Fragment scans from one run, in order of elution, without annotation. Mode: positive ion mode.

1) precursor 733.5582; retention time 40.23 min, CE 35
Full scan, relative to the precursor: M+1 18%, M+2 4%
479.5572:999
505.4463:684
497.3148:661
496.0640:505
392.2912:336
523.2781:313
705.1146:299
504.4374:289
659.7039:236
620.3078:217
476.6952:215
718.3205:202
478.4965:201
495.1483:189
417.4274:161
419.1591:110
550.0234:105
261.0692:99
604.6612:92
636.6268:69
452.2512:55

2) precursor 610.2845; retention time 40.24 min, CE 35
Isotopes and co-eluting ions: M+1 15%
448.1974:999
397.1993:964
449.2102:247
577.2256:216
398.2297:213
195.1159:156
365.2098:129
436.1746:107
368.2632:102
578.1655:98
236.1543:94
366.2874:45
224.2106:35
369.2679:27
592.2781:27
434.1719:25
437.2805:24
174.1720:22
336.2495:21
413.1297:20

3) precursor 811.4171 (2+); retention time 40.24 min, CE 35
736.9819:999
680.0677:812
736.2409:487
666.1304:281
1164.4856:230
722.6684:225
1165.4741:205
788.1089:195
680.9781:160
1222.4578:120
1065.3203:107
1066.3916:94
1221.4709:90
666.8886:78
1166.4025:75
793.3864:69
794.0992:60
723.4643:58
788.9932:54
994.4105:52
727.6966:50
728.4238:50
308.2747:42
738.0087:41
1223.5431:39
792.5932:34
1067.4021:29
456.2694:28
995.3049:27
421.2355:27
609.3203:23

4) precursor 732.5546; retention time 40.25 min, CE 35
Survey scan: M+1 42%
496.3515:999
476.3454:984
591.1942:804
478.4102:705
504.1142:597
468.5421:445
445.2501:329
494.3491:318
419.3918:308
522.5447:285
592.3934:212
589.9783:174
450.3227:159
395.0557:141
597.2397:136
606.7397:116
549.5449:57
714.7599:51

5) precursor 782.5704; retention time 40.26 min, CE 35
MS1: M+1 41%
496.2036:999
526.4180:935
708.3658:508
469.1826:333
652.0184:282
478.3850:201
743.5029:142
698.5561:141
641.3444:125
707.7184:125
605.1255:97
544.1868:88
596.1016:66
722.5404:66

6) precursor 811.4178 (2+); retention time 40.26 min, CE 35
736.6083:999
680.0938:667
737.4678:238
666.0926:220
788.2989:211
1164.4480:178
1165.5111:151
680.9619:147
722.9958:128
1221.5527:103
793.9200:90
1222.5050:80
1066.3616:80
666.9271:74
793.1865:70
1065.3267:62
722.2648:59
727.5726:50
994.4650:48
1166.5081:47
1223.4338:41
728.3882:32
995.4954:25
308.1938:25
1358.5037:24
1067.5054:23
658.0444:20

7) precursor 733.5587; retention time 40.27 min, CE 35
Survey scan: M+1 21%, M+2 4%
496.4846:999
476.4152:939
469.4407:775
477.3428:571
505.4111:566
673.3764:536
550.3925:428
610.8140:398
468.4630:375
352.1863:373
585.6088:372
507.1541:313
488.9026:305
549.6274:287
247.1858:208
490.8619:187
523.5826:136

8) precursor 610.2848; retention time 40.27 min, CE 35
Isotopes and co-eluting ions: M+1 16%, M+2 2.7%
448.2014:999
397.2191:957
398.2271:237
577.2154:227
449.2836:203
195.0596:175
365.2267:151
436.1542:122
368.1925:114
236.2456:100
578.1729:77
366.3065:47
592.1828:34
174.1640:33
224.1301:32
434.1971:30
336.1765:25
437.2693:25
380.1311:23
413.2153:22
369.2678:22
196.1296:22
192.1996:21

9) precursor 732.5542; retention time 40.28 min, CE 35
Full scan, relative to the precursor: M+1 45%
476.3457:999
504.3806:506
496.2374:456
478.3116:289
704.0999:239
468.5561:201
522.5293:191
421.9528:187
579.4631:186
450.3271:176
590.1137:176
593.2386:170
416.3929:161
549.3456:143
591.2103:92
405.4235:83
615.5457:71
377.3120:49

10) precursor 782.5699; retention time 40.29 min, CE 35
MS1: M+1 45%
526.3356:999
496.1456:510
722.5457:278
765.8199:155
713.8207:150
723.2416:141
482.2242:121
543.8785:114
478.0488:110
329.9787:106
614.8122:89
767.2608:86
699.5880:86
385.2397:83
651.2841:82
325.1813:70
698.1680:55
506.3471:50
637.3319:50
591.9644:38

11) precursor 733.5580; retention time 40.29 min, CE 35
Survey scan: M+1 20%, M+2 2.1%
477.4135:999
497.1363:758
496.2271:575
451.4844:489
674.4731:412
634.3831:336
479.5609:288
505.2725:248
601.6447:240
504.3005:219
701.2957:213
603.0522:170
550.4040:164
688.5870:160
523.7039:120
710.2940:114
450.1589:110
434.4355:104
686.4197:104
252.3059:98
715.0112:55

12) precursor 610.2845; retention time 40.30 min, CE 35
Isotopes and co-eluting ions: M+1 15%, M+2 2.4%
448.1798:999
397.2615:979
577.1910:258
398.2333:214
449.2282:210
195.1212:175
365.2419:137
436.0773:129
368.1749:119
236.2214:90
578.3486:89
366.2983:46
174.1285:39
224.2011:31
592.2996:27
192.1053:25
380.1061:25
437.2264:25
413.3146:25
434.1449:24
591.3174:24
348.3047:23
369.2625:20

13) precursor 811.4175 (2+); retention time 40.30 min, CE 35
736.9766:999
736.2350:781
679.8041:578
680.4524:555
666.0711:403
788.0232:257
722.6035:255
1164.4387:255
1165.4319:212
1221.4653:156
793.5359:127
1065.3630:117
1222.4498:115
1066.4160:96
1166.5865:90
727.6390:81
667.0143:67
723.4230:62
1223.4641:57
994.3837:51
789.0205:46
728.5609:46
308.2448:45
995.4271:43
792.5938:37
681.4395:36
671.0875:34
538.1203:33
421.2545:32
780.1384:32
456.2348:27
439.0615:27
671.9022:25
626.1889:25
1067.4570:24
1137.5698:24

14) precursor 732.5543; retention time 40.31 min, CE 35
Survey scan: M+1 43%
496.2549:999
476.2289:604
504.3120:468
549.3315:414
450.4446:411
478.2562:404
468.3345:304
417.0850:262
607.0115:96
224.1188:93
591.6832:70
336.2583:44
306.0451:44

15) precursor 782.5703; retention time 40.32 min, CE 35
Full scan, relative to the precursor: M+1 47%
526.2084:999
723.6039:437
708.5176:410
670.3815:222
313.3157:215
478.4193:214
496.1105:211
755.7482:208
599.5134:192
544.1354:178
707.8348:175
496.8788:157
735.8666:124
651.5671:105
596.5936:92
740.6984:83
640.3865:83
524.5450:79
507.2667:77
654.3533:73
399.1952:69
498.4325:60
641.3497:55

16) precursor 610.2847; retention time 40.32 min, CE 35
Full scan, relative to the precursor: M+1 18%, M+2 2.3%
448.1537:999
397.1891:948
449.1888:261
577.1983:241
398.2139:235
195.1115:173
436.0928:142
365.2405:128
368.1336:122
236.1895:104
578.1639:88
366.2207:55
224.2601:43
437.2243:27
192.0740:27
592.3721:25
434.2698:25
404.2169:23
413.2991:23
348.1768:22
369.3146:20

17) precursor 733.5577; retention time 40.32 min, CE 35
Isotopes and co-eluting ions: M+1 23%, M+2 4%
478.4969:999
476.3981:973
550.5939:430
355.4078:414
715.6198:349
591.2701:290
469.4772:282
504.4915:245
523.4746:238
497.3338:235
405.7644:163
557.3273:158
590.3055:146
468.3896:140
659.2482:117
236.9618:104
505.3520:97
674.1291:94
526.0295:81
477.4675:81

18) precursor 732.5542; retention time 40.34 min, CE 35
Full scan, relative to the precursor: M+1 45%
478.4197:999
496.3541:995
476.3710:943
504.3575:810
450.2582:452
549.7082:384
590.8591:302
468.3470:199
393.6504:157
307.0187:129
445.3933:129
560.4094:125
654.2197:122
591.7366:118
417.2997:118
283.3197:113
391.3209:96
314.2675:95
713.9006:90
588.4097:79
370.3421:67
392.2097:50
419.3223:40

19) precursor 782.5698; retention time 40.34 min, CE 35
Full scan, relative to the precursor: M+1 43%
526.3883:999
722.2601:386
478.4465:343
707.8187:292
723.0778:266
441.2944:169
496.4894:164
641.5876:135
732.5515:116
516.1306:97
425.4055:93
633.5834:68
505.2524:57
312.9878:54
573.7994:53
599.6590:49
578.3467:40
318.8111:35

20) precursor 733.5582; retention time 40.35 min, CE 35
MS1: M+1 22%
451.3662:999
468.3929:896
504.4388:618
416.9419:573
249.3081:497
479.5283:373
469.4738:307
450.4310:242
557.1981:218
592.4488:174

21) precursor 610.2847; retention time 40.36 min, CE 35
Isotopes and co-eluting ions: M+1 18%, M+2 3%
397.2596:999
448.1938:994
577.2684:226
449.1921:209
398.2766:205
195.0958:159
365.2393:128
436.3031:98
368.1707:97
236.2076:94
578.2579:66
366.2690:47
592.3115:36
174.1279:33
224.2461:32
434.1765:30
437.2169:27
192.1335:27
348.1517:26
336.3898:24
591.3354:21
404.2412:21

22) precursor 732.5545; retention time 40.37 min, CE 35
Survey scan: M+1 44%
476.2313:999
504.3059:558
496.3712:457
590.8691:402
478.0464:391
591.6403:300
549.4752:295
450.1763:279
634.3434:264
577.5296:153
468.5203:120
570.4845:100
494.4065:98
360.3639:69
417.2840:69

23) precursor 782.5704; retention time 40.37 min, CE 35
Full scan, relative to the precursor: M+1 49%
526.3557:999
478.4156:459
651.1525:427
496.3021:290
723.4963:271
439.4406:230
628.0820:194
599.4207:186
652.3041:123
571.3223:114
722.5272:106
685.2512:102
708.2243:102
641.3605:95
479.1566:91
684.2765:88
764.5923:80
516.5718:70
738.3076:70
419.0369:68
498.1418:62
751.1129:51
313.0150:33

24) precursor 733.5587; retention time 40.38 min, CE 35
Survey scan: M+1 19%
496.8187:999
478.3331:533
550.4359:330
451.2999:302
692.6243:162
505.5663:149
468.9421:140
415.4857:129
504.2333:127
476.2998:103
715.4745:98
495.5458:90
610.1891:84
622.6154:84
418.3552:78
397.4141:77
497.5092:31

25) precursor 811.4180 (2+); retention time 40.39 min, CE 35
736.5842:999
680.0563:710
666.0614:238
722.6436:218
737.5210:181
1165.4690:164
1164.4609:157
788.0709:156
681.0196:111
1222.5519:104
1221.4497:103
1065.4083:93
793.1730:70
727.7439:69
1066.3903:63
666.8955:60
1166.4170:60
788.9642:50
994.3777:44
794.1037:42
728.4730:39
723.3914:33
308.1120:31
1223.5999:30
671.5641:29
995.4619:28
657.5239:23
611.6604:20

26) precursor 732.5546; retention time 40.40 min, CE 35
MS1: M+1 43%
476.2441:999
478.5132:822
450.3837:819
496.4653:606
434.0842:412
590.1048:378
658.2789:312
468.1435:296
504.4003:255
606.9434:203
640.5475:181
549.4763:179
518.4662:153
233.1642:150
611.1340:112
591.5891:109
522.1666:108
494.2296:101
713.1776:93

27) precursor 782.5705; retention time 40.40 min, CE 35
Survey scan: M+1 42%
526.5226:999
478.3796:471
722.3516:426
422.3238:331
707.8915:242
525.9171:241
496.5139:228
357.4166:198
436.0509:186
360.2654:174
721.6932:172
640.3488:148
635.8271:135
524.4384:135
764.1845:135
599.4611:132
425.4615:113
641.2161:106
342.7964:84
605.1188:84

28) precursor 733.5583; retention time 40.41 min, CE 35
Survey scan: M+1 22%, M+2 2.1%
476.4962:999
469.3849:976
497.3850:855
477.4428:700
496.3147:686
508.4249:456
478.6520:410
449.3408:400
504.5617:353
457.0287:348
211.2614:309
607.5542:260
446.3918:205
573.4069:136
420.2621:127
548.8111:126

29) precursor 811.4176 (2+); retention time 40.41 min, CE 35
736.5930:999
680.0522:668
666.1127:267
722.6763:219
788.0760:187
1164.4855:180
737.4522:167
1165.4547:152
680.8909:136
1222.4465:98
1221.4907:91
1065.3145:81
1066.3485:75
1166.4619:61
793.1719:54
727.6244:54
308.1516:49
793.7971:45
994.4185:38
995.3983:37
728.4527:36
1223.4994:30
788.9903:28
723.4611:27
1067.4390:26
671.0938:25
456.2305:24
538.0904:22
780.0686:21
1137.5065:21

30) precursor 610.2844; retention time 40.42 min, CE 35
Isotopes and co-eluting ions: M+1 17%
448.1970:999
397.2212:930
398.2373:234
449.2628:232
577.2155:204
195.0601:174
368.1229:124
365.2233:123
436.1376:120
236.1741:84
578.3141:81
366.2588:42
174.2031:35
592.3471:30
348.2825:26
437.2431:24
196.2165:24

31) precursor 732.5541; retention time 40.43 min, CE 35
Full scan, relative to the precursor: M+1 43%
476.3298:999
496.3699:934
450.2386:484
504.5115:472
714.3930:351
468.4178:189
507.7659:169
273.9000:148
478.3423:131
549.3304:125
522.2314:115
240.1425:112
372.0881:88
419.0951:76
663.3300:69
375.9193:66
611.3271:65
386.0236:54
406.2797:54
494.1516:38

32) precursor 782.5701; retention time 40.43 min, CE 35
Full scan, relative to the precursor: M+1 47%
526.4025:999
722.4227:400
496.4213:395
478.2802:328
553.3098:172
707.8208:168
494.2077:153
765.3914:104
637.6046:95
419.3243:92
606.5240:75
697.1965:70
597.3339:66
544.2634:66
598.6495:62
699.3400:61
603.7232:60
437.4407:58
599.4456:58
555.1538:56
651.2616:52
237.0308:52
487.3184:48
736.4338:44
687.8222:40
578.8857:36
715.4528:36
678.2994:33
622.0909:32
723.4218:31
763.5837:30
617.9635:29
708.8228:26
641.5425:26
681.4218:25

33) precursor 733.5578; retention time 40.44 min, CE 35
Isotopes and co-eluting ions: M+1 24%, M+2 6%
477.3907:999
479.3748:699
478.3886:474
451.4155:433
497.3854:431
496.3705:421
602.2125:401
504.4607:295
549.9429:275
423.2737:248
468.4845:232
476.3918:193
348.2968:190
592.6529:190
494.1004:168
550.6244:155
522.4580:122
512.4966:117
489.5231:117

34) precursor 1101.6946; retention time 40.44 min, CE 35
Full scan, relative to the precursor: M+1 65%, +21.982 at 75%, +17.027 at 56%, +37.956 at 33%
665.2158:999
647.1857:336
1083.5635:267
485.2614:212
1043.4348:168
607.2920:119
486.2227:110
339.1171:82
891.4553:59
504.2494:54
391.2547:53
892.3885:44
514.2461:39
632.2576:37
988.2362:36
873.5757:31
598.3826:30
970.3938:28
619.2714:27
637.4722:26
372.2594:26
745.4468:25
579.1926:23
1073.3606:21
357.1451:21

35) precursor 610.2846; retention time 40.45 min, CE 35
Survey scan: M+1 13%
448.1892:999
397.2142:939
398.3044:248
577.2458:227
449.2466:205
195.0867:178
365.1948:150
436.0919:120
368.1412:107
578.2897:95
236.1565:88
366.3336:48
592.1538:34
434.2375:30
369.2827:27
224.1509:27
437.1492:25
348.3436:23
336.2919:23
192.0966:22
413.2306:20

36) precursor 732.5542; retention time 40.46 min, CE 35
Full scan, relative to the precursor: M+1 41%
590.5868:999
476.3418:942
478.3763:879
496.0278:732
714.2883:597
690.8559:476
494.3283:430
635.6834:402
572.5465:310
275.3467:265
522.5135:257
582.1807:233
417.3730:222
450.2869:221
468.0107:217
549.4659:181
389.3138:160
490.7205:143
504.4394:119
496.6890:116
419.1601:94
547.0860:89
655.2089:71
715.2338:55

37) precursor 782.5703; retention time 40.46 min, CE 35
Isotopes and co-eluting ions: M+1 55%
496.4921:999
478.5081:929
723.3412:526
759.3035:474
526.3740:465
765.3123:298
476.4854:240
597.3320:214
470.0178:212
722.1048:174
638.4449:155
750.2053:155
544.2596:141
739.5869:130
546.0936:125
250.0047:119
599.0165:119
749.3429:103
380.2134:92
465.5320:79
419.3494:70
764.4024:70

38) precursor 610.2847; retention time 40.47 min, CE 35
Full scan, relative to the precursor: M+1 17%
448.1733:999
397.2112:956
577.2130:236
398.2984:228
449.3092:203
195.0977:153
365.1375:151
436.1459:125
368.2274:116
236.1346:104
578.2540:78
366.1951:47
174.1720:37
592.2020:33
224.0939:31
434.1812:31
192.1719:27
437.2437:23
348.1810:22
380.2198:22

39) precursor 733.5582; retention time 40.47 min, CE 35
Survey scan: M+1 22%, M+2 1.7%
479.2922:999
496.2767:971
715.3326:737
469.4156:721
550.4056:629
468.3092:609
476.7940:475
409.2530:437
465.0256:412
450.4272:383
497.5015:286
619.7496:283
504.4935:273
451.4014:254
485.9118:233
505.5669:197
577.5074:196
592.7298:131
217.0554:121
415.0380:121
522.6650:114
535.3997:112

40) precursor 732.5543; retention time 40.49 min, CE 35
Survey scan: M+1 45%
476.2838:999
478.3356:796
450.3745:654
496.3802:565
591.6000:249
468.5034:216
417.2707:144
714.3575:104
570.1105:101
700.0988:91
419.4794:87
522.6411:77
671.1826:69
669.2664:68
307.3490:65

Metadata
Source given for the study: Spinacia oleracea
Instrument: LTQ-FT (Thermo Fisher Scientific)
Run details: tissue: leaf; organism: Spinacia oleracea; cultivar: Wasesaradaakari; treatment: UV cut film
Accession: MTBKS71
